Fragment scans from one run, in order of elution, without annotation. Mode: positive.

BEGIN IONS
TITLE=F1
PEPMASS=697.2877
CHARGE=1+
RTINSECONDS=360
107.0510 44
151.0419 11
166.0891 65
177.0213 7
180.1050 9
195.0319 8
291.1748 13
295.0644 7
407.1189 10
460.1467 7
466.1557 9
478.1565 6
554.1879 11
572.2012 100
END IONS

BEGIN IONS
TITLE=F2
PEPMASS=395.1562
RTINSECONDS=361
107.0510 100
153.0572 9
177.0576 9
195.0685 26
271.1246 5
301.1120 41
END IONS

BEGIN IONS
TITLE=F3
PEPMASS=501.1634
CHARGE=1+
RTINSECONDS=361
107.0510 48
109.0303 24
123.0462 45
153.0212 15
165.0211 100
177.0212 58
183.0318 29
195.0322 60
271.0649 17
273.0804 31
285.0803 41
297.0809 24
379.1237 76
391.1238 64
END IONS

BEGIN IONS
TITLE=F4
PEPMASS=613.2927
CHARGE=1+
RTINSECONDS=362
107.0872 11
126.0241 64
157.1038 11
159.1195 12
199.1512 11
208.0675 13
209.1362 22
227.1467 16
319.2474 21
337.2576 39
462.2747 100
480.2854 58
498.2963 44
516.3065 19
END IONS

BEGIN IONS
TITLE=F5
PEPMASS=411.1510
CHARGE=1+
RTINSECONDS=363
107.0510 100
141.0569 8
153.0572 8
167.0367 6
179.0369 12
181.0526 6
193.0528 19
287.0960 17
299.0964 18
305.1072 5
317.1070 6
END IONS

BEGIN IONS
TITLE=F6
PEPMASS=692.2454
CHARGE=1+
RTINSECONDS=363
105.0353 59
107.0510 9
119.0512 16
147.0466 100
253.0900 8
395.1187 8
413.1298 8
END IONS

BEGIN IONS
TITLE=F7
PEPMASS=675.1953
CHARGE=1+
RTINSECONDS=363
105.0352 11
107.0510 9
121.0308 2
147.0466 7
411.0898 3
569.1523 19
569.2355 3
675.1949 100
END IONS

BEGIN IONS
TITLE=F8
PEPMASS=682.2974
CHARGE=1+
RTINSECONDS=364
105.0353 20
107.0510 100
137.0620 4
213.0947 27
267.0906 11
END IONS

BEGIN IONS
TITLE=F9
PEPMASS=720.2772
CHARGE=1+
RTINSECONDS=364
105.0353 34
119.0511 11
147.0465 100
253.0898 4
395.1199 8
413.1295 18
END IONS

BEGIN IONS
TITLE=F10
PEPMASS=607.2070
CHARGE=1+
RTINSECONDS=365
91.0558 7
107.0510 55
119.0512 12
139.0413 37
141.0202 7
165.0211 100
179.0373 11
183.0320 32
195.0325 8
213.0946 55
225.0949 12
301.0757 85
319.1386 13
395.1197 12
END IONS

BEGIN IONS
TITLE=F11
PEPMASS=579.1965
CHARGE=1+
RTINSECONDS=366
81.0351 5
97.0302 5
103.0560 25
131.0514 100
147.0466 6
149.0623 9
167.0368 8
275.0963 6
287.0958 14
END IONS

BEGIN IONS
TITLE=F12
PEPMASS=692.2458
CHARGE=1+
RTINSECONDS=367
91.0558 5
105.0353 58
107.0511 12
119.0511 15
147.0466 100
253.0906 8
395.1185 7
413.1293 8
END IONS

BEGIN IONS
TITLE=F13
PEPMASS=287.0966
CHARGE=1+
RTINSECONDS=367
67.0191 5
91.0558 7
119.0512 21
147.0466 50
167.0368 100
287.0962 69
END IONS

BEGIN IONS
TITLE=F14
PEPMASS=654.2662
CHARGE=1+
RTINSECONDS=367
105.0353 23
107.0510 100
119.0512 7
213.0946 29
267.0906 9
END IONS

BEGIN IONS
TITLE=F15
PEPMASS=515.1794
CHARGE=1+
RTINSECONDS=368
107.0510 100
123.0461 8
165.0573 11
179.0372 11
191.0372 39
209.0481 15
269.0857 9
281.0854 17
285.0806 8
315.0908 10
327.0912 25
375.1286 23
403.1243 9
421.1347 43
END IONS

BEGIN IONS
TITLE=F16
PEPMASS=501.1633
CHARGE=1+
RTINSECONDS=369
107.0510 100
109.0303 11
151.0415 10
165.0211 20
177.0213 21
183.0322 6
195.0322 26
255.0695 6
259.0642 6
271.0646 10
301.0759 9
313.0759 17
395.1190 27
407.1191 41
END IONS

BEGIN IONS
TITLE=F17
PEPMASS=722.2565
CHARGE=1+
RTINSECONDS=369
105.0353 78
107.0511 7
117.0355 12
137.0622 4
145.0309 45
149.0623 5
151.0417 8
159.0468 4
177.0577 100
283.1012 16
425.1303 8
443.1407 8
END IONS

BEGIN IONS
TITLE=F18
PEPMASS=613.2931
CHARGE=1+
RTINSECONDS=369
107.0875 11
126.0242 59
159.1196 13
185.1357 9
199.1514 12
208.0673 12
209.1360 21
227.1471 15
319.2473 20
337.2581 31
462.2750 100
480.2858 55
498.2971 44
516.3072 21
END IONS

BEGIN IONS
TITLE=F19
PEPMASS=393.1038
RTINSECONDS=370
107.0510 11
121.0305 9
165.0210 4
287.0599 17
299.0601 100
393.1034 18
END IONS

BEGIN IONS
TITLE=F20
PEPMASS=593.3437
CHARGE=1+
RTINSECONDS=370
120.0827 4
124.0779 20
136.0780 4
138.0936 6
164.0734 5
180.1050 100
303.1754 57
343.1709 6
344.1785 6
468.2566 8
END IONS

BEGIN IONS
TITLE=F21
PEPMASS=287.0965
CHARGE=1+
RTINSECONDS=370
91.0558 8
119.0512 22
147.0466 56
167.0368 100
287.0962 85
END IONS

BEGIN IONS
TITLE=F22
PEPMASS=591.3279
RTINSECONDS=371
107.0510 10
124.0780 12
136.0781 24
164.0733 25
165.0211 33
180.1050 84
183.0319 14
213.0943 9
285.0803 19
301.1595 22
303.1751 20
343.1707 100
466.2418 10
591.3273 48
END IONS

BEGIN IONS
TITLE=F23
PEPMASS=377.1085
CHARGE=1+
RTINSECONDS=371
79.0557 6
105.0718 4
107.0510 16
121.0305 6
131.0513 19
165.0211 25
183.0327 4
215.0744 18
241.0536 53
259.0638 7
271.0646 17
283.0648 100
313.1870 7
377.1078 44
END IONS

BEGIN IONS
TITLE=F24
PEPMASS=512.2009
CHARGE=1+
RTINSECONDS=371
105.0353 100
353.1076 14
371.1184 14
END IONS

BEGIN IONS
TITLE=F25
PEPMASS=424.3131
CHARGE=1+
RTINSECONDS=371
93.0715 4
95.0871 5
105.0717 4
119.0875 5
145.1042 6
157.1034 5
159.1199 6
185.1356 4
211.1517 4
335.2419 10
353.2530 31
371.2639 100
389.2754 5
424.3122 17
END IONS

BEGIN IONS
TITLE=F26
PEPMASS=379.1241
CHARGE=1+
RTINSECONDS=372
107.0510 23
141.0206 5
147.0466 6
153.0209 13
165.0211 100
183.0320 25
273.0803 30
285.0804 66
END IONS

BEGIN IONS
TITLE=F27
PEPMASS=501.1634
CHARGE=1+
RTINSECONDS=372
107.0510 100
109.0303 11
151.0416 10
165.0210 15
177.0212 26
191.0371 5
195.0322 17
255.0693 6
259.0641 5
271.0643 9
301.0753 8
313.0757 20
395.1187 32
407.1188 42
END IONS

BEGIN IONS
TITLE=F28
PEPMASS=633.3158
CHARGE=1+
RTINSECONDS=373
67.0613 3
104.8836 4
107.0510 7
164.0491 4
278.7873 4
294.9045 5
329.1327 24
331.1468 18
341.1319 26
343.1475 7
396.1834 5
480.9169 4
489.9261 5
633.3133 100
END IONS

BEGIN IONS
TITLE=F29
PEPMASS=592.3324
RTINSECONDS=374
124.0782 12
136.0781 18
164.0735 27
180.1051 55
211.1267 7
225.1419 6
283.1501 5
303.1757 23
343.1711 100
344.1748 68
466.2432 4
467.2443 6
468.2564 17
592.3311 58
END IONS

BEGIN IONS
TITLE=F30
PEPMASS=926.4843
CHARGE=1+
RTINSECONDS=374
105.0716 7
107.0510 31
119.0876 6
145.1041 11
159.1199 7
177.0218 9
195.0324 7
213.1665 7
355.2689 100
373.2796 61
395.1207 8
407.1198 18
426.3282 24
501.1628 21
END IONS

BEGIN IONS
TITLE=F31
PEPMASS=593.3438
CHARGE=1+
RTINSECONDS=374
120.0828 4
124.0779 22
136.0781 5
138.0938 6
164.0734 5
180.1050 100
303.1754 54
343.1705 5
344.1778 5
468.2565 7
END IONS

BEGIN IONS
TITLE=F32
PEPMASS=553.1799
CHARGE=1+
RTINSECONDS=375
81.0349 7
97.0300 4
105.0353 33
109.0303 4
119.0513 10
123.0461 4
147.0465 35
167.0368 61
249.0802 6
287.0960 100
END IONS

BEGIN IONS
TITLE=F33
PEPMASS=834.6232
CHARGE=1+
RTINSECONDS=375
81.0712 6
105.0717 6
107.0874 7
119.0876 6
133.1036 6
145.1037 9
147.1194 6
159.1195 7
199.1516 7
213.1673 10
355.2688 100
373.2796 68
391.2900 7
426.3283 30
END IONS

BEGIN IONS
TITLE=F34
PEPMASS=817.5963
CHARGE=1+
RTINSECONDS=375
81.0712 7
93.0715 6
95.0871 7
105.0719 8
107.0874 9
119.0876 8
133.1036 8
145.1036 11
159.1194 8
185.1356 7
199.1517 5
213.1677 7
355.2687 100
373.2796 68
END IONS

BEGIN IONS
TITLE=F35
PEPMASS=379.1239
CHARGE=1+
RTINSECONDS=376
107.0510 24
141.0207 4
147.0465 7
153.0210 14
165.0211 100
183.0321 23
273.0804 20
285.0806 47
END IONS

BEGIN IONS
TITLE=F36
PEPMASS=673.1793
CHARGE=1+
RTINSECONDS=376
79.0555 2
105.0354 6
107.0510 25
195.0090 4
356.3443 1
411.0927 3
546.6744 2
567.1356 31
673.1785 100
END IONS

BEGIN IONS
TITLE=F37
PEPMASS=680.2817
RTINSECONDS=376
79.0556 4
105.0354 24
107.0510 100
213.0946 19
254.2521 17
267.0911 12
272.2630 6
680.2825 5
END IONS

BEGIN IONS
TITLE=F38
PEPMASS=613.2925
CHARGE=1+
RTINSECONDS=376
107.0875 11
126.0241 61
157.1041 14
199.1513 15
208.0672 13
209.1360 20
213.1669 11
227.1467 15
319.2473 20
337.2581 35
462.2749 100
480.2859 54
498.2972 47
516.3081 21
END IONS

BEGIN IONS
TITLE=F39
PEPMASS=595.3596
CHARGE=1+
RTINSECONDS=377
120.0829 4
124.0778 12
138.0937 5
180.1050 100
303.1754 35
305.1916 7
345.1858 4
470.2708 4
END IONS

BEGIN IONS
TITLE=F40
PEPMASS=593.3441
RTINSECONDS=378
120.0831 6
124.0778 17
136.0783 10
164.0734 14
180.1049 100
211.1264 8
225.1421 9
270.1409 9
285.1646 24
303.1754 65
343.1710 41
344.1782 75
468.2554 18
593.3421 83
END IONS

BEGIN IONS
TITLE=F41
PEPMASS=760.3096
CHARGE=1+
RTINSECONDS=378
69.0347 6
95.0507 6
105.0353 55
107.0510 60
119.0510 7
127.0411 5
167.0887 8
195.0838 10
211.0785 20
213.0947 100
225.0945 24
267.0907 15
319.1382 22
END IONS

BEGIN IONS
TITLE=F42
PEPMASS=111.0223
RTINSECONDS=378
70.0664 10
79.0003 6
87.0055 6
88.0058 100
97.0113 43
END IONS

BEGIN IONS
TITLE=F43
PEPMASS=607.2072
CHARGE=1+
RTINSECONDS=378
107.0510 100
109.0303 14
123.0462 9
151.0418 10
165.0211 33
177.0212 25
183.0318 8
195.0322 31
213.0946 27
271.0638 9
301.0755 15
313.0757 16
395.1182 15
407.1191 36
END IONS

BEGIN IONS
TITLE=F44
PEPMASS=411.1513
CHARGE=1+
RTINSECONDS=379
107.0510 18
123.0462 100
141.0571 24
147.0468 4
153.0573 63
165.0576 19
177.0577 15
183.0686 9
195.0686 19
247.1009 6
299.0964 9
305.1071 27
317.1073 39
END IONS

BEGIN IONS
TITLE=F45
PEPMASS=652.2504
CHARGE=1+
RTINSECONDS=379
105.0353 100
107.0510 12
353.1075 13
371.1183 19
END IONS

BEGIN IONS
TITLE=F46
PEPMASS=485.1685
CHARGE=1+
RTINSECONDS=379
107.0510 22
141.0205 5
153.0210 12
165.0211 100
183.0320 32
213.0945 12
259.0642 12
273.0801 9
285.0806 38
379.1235 13
391.1232 14
END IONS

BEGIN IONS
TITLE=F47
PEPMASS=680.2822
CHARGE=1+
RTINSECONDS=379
105.0353 100
107.0510 9
353.1078 22
371.1185 39
END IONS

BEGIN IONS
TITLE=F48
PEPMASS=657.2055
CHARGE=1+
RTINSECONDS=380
53.0398 5
95.0508 4
105.0353 100
107.0509 4
181.0504 12
393.1007 11
657.2048 87
END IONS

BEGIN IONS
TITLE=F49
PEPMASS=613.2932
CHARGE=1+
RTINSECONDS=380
105.0718 11
126.0242 64
157.1038 11
159.1197 15
199.1520 13
208.0681 14
209.1363 26
227.1471 13
319.2469 17
337.2576 36
462.2752 100
480.2859 57
498.2968 54
516.3080 21
END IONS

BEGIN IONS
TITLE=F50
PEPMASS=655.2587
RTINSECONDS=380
105.0354 100
106.0387 41
107.0407 7
107.0511 4
353.1082 5
354.1112 8
355.1133 7
371.1176 5
372.1217 9
373.1245 10
END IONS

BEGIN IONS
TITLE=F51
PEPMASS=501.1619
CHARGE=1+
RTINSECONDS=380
107.0511 100
109.0306 19
119.0510 13
123.0462 17
165.0211 55
177.0213 38
195.0327 42
213.0946 13
241.0540 13
271.0651 16
297.0813 14
391.1238 31
395.1175 30
407.1177 28
END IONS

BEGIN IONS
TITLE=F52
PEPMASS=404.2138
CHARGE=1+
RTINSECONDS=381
69.0348 13
83.0506 5
93.0716 17
105.0718 100
121.0670 39
129.0571 4
147.0677 5
267.1273 4
END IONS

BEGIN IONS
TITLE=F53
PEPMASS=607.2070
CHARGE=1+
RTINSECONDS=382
107.0510 100
109.0304 12
139.0412 7
151.0417 12
165.0211 31
177.0213 31
195.0323 23
213.0946 29
271.0645 8
301.0759 13
313.0757 20
365.1078 8
395.1189 14
407.1192 40
END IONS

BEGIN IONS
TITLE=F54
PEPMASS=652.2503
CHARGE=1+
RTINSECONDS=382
105.0354 100
107.0511 10
353.1078 15
371.1186 21
END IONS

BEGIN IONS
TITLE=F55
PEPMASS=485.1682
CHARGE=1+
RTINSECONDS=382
107.0510 8
141.0210 4
153.0211 6
165.0211 100
183.0321 30
213.0947 21
273.0804 10
285.0805 71
END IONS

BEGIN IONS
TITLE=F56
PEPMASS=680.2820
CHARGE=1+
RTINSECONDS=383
105.0354 100
107.0511 29
165.0211 22
166.0249 6
183.0321 6
285.0820 12
286.0846 6
353.1068 11
371.1188 38
407.1182 4
END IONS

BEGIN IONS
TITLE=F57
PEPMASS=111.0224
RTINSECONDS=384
70.0663 7
83.0619 5
87.0056 4
88.0058 100
93.0462 4
97.0113 58
END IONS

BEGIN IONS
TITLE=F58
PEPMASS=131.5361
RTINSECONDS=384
79.0002 5
86.0980 100
88.0058 79
97.0113 47
115.9661 11
END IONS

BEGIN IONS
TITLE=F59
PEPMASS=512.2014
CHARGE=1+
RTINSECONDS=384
69.0348 8
105.0353 100
107.0510 37
127.0413 7
267.0907 16
END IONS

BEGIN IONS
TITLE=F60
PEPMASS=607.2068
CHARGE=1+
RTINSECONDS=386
107.0511 100
139.0414 15
165.0211 47
177.0214 24
183.0323 14
195.0325 33
197.0993 19
213.0947 30
225.0950 26
301.0756 27
313.0757 14
319.1374 28
395.1184 18
407.1181 36
END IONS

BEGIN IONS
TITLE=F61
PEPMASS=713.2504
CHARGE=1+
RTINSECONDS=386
107.0510 100
109.0302 11
139.0415 8
151.0417 11
165.0211 28
177.0212 22
183.0319 8
195.0323 33
213.0948 38
271.0650 12
301.0757 16
313.0758 19
395.1187 12
407.1191 41
END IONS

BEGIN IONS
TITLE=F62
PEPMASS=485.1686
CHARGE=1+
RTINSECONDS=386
85.0299 41
91.0557 17
95.0870 8
107.0510 18
119.0512 34
147.0469 10
153.0211 10
165.0210 100
183.0316 23
213.0948 52
241.0528 11
273.0797 17
285.0800 33
365.1083 15
END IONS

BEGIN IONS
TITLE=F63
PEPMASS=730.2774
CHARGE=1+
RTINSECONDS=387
107.0510 100
151.0416 10
165.0211 23
177.0213 21
183.0321 9
195.0323 27
213.0947 45
271.0647 11
301.0757 21
313.0764 15
395.1186 8
407.1191 37
501.1632 16
513.1633 21
END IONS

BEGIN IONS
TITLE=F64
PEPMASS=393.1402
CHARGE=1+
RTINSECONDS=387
107.0510 22
119.0513 4
121.0306 8
147.0466 21
149.0259 17
167.0368 29
179.0370 100
197.0479 28
287.0961 51
299.0965 49
393.1396 51
END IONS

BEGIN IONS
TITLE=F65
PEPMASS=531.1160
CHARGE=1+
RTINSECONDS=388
227.0741 8
232.9976 7
256.0772 27
277.0055 9
301.0060 6
313.0074 7
315.0212 67
331.0154 9
333.0321 94
379.0388 20
449.0603 30
467.0714 100
490.0880 31
508.1001 58
END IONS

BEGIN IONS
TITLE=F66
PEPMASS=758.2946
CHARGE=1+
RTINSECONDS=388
95.0508 4
105.0354 32
107.0510 33
119.0513 4
167.0886 7
185.0992 7
195.0836 6
211.0791 11
213.0946 100
225.0947 8
267.0904 10
319.1382 7
END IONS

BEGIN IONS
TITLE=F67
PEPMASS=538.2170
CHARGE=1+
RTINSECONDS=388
103.0561 16
105.0354 48
131.0515 100
379.1242 18
397.1344 17
END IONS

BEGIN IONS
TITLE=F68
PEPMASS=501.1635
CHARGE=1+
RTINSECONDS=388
81.0350 12
107.0510 62
109.0303 30
123.0464 13
165.0210 69
177.0211 72
183.0322 17
195.0323 72
271.0647 12
289.0754 12
301.0747 12
313.0767 20
395.1183 50
407.1189 100
END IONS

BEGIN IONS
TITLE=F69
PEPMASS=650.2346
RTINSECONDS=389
105.0354 100
353.1079 15
371.1182 17
END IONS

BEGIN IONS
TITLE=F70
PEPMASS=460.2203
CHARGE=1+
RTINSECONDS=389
91.0558 18
107.0510 100
119.0513 41
137.0621 16
179.0884 7
183.0836 5
197.1002 6
211.0790 16
213.0947 97
225.0947 44
317.1215 4
319.1380 65
331.1389 5
425.1817 36
END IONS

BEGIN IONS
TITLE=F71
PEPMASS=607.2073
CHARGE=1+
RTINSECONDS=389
107.0510 81
109.0302 27
119.0512 32
165.0211 60
177.0213 67
183.0320 18
195.0323 70
213.0946 44
271.0651 22
301.0757 33
313.0759 34
395.1189 34
407.1190 100
501.1627 15
END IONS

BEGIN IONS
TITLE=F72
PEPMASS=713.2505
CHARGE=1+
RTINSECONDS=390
107.0511 100
119.0511 13
165.0209 27
177.0212 17
183.0321 14
195.0319 23
213.0941 37
283.0648 12
301.0763 21
313.0764 11
319.1376 13
395.1190 16
407.1210 24
501.1633 11
END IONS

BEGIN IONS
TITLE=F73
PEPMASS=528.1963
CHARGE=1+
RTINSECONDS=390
69.0348 8
105.0354 100
107.0510 39
127.0413 8
151.0416 5
267.0907 19
END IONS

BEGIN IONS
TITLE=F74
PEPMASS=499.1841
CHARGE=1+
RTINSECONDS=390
107.0511 14
111.0460 10
119.0513 6
121.0306 7
147.0467 13
149.0260 16
167.0370 20
179.0370 100
197.0481 24
213.0948 18
287.0960 32
299.0964 60
379.1232 13
393.1400 14
END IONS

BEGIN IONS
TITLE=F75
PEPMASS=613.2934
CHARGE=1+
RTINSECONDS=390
107.0875 9
126.0242 55
159.1197 10
199.1514 13
208.0668 12
209.1361 17
213.1674 13
227.1473 15
319.2474 19
337.2580 34
462.2750 100
480.2860 54
498.2975 42
516.3080 18
END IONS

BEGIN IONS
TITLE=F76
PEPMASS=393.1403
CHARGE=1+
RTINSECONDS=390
85.0299 49
107.0511 24
121.0306 11
123.1190 8
147.0465 16
149.0258 14
167.0370 34
179.0370 100
197.0480 23
287.0957 33
299.0620 12
299.0966 32
376.2650 37
393.1391 33
END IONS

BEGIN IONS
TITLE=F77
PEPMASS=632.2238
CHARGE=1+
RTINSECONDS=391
105.0353 100
353.1076 16
371.1184 10
END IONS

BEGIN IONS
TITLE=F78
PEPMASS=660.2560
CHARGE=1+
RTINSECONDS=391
91.0562 4
105.0354 100
107.0511 49
119.0513 11
147.0467 54
213.0942 6
253.0909 4
353.1074 6
371.1199 6
395.1169 5
END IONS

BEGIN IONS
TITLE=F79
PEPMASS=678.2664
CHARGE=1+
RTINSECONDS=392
105.0353 100
107.0510 22
131.0515 17
213.0946 7
293.1074 6
353.1078 24
371.1186 32
678.2667 7
END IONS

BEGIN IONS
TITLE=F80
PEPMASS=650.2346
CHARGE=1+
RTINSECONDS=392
105.0353 100
353.1075 16
371.1183 17
END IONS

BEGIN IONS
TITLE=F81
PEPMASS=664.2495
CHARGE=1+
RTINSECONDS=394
53.0397 4
105.0353 100
107.0514 4
353.1072 21
371.1187 28
END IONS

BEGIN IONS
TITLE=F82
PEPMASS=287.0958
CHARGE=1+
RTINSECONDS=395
91.0556 7
119.0512 17
147.0466 59
167.0368 100
185.0477 5
287.0960 93
END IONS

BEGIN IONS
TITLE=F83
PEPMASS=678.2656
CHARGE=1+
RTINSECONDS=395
103.0560 13
105.0353 100
131.0515 90
353.1055 9
371.1192 16
379.1241 15
397.1342 22
END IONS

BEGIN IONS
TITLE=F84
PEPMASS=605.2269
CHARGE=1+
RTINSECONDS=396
107.0510 28
119.0513 9
147.0466 16
149.0257 16
167.0367 17
179.0369 100
197.0477 22
213.0948 30
285.0822 9
287.0960 27
299.0963 74
305.1222 9
319.1376 8
393.1388 17
END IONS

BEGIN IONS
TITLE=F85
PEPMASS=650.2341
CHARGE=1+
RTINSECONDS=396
105.0353 100
353.1077 23
371.1185 23
END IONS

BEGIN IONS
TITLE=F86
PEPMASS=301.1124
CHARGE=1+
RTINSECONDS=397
91.0560 6
107.0510 100
147.0468 7
149.0623 7
153.0576 34
177.0575 41
195.0686 67
207.0686 10
283.1020 6
301.1110 27
END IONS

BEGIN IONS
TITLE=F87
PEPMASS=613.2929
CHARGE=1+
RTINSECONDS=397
126.0242 60
157.1037 11
159.1195 11
199.1512 11
208.0677 11
209.1362 21
213.1674 12
227.1476 16
319.2470 23
337.2581 31
462.2752 100
480.2855 60
498.2971 46
516.3073 23
END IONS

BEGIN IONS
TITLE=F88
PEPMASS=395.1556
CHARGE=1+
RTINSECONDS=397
107.0510 100
153.0574 19
177.0577 20
183.0684 11
195.0686 37
207.0685 4
289.1120 22
301.1122 58
END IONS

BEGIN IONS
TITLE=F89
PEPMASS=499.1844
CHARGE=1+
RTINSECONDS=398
107.0510 8
121.0305 9
147.0465 8
149.0259 13
167.0368 13
179.0370 100
197.0479 25
213.0946 16
287.0960 26
299.0606 7
299.0960 71
311.0602 20
393.1009 4
405.1020 9
END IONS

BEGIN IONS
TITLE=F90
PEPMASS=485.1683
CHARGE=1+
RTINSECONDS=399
107.0510 35
133.0671 5
141.0207 6
153.0209 31
165.0211 100
171.0314 5
179.0372 4
183.0320 30
191.0370 5
227.1111 8
259.0642 13
273.0804 6
379.1236 37
391.1237 46
END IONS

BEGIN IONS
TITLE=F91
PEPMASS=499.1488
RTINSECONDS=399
107.0510 7
121.0305 7
147.0466 8
149.0259 14
167.0367 13
179.0370 100
197.0479 21
213.0946 15
287.0960 22
299.0962 60
311.0602 10
405.1009 4
END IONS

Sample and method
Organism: Mus musculus
Acquired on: Q Exactive
Data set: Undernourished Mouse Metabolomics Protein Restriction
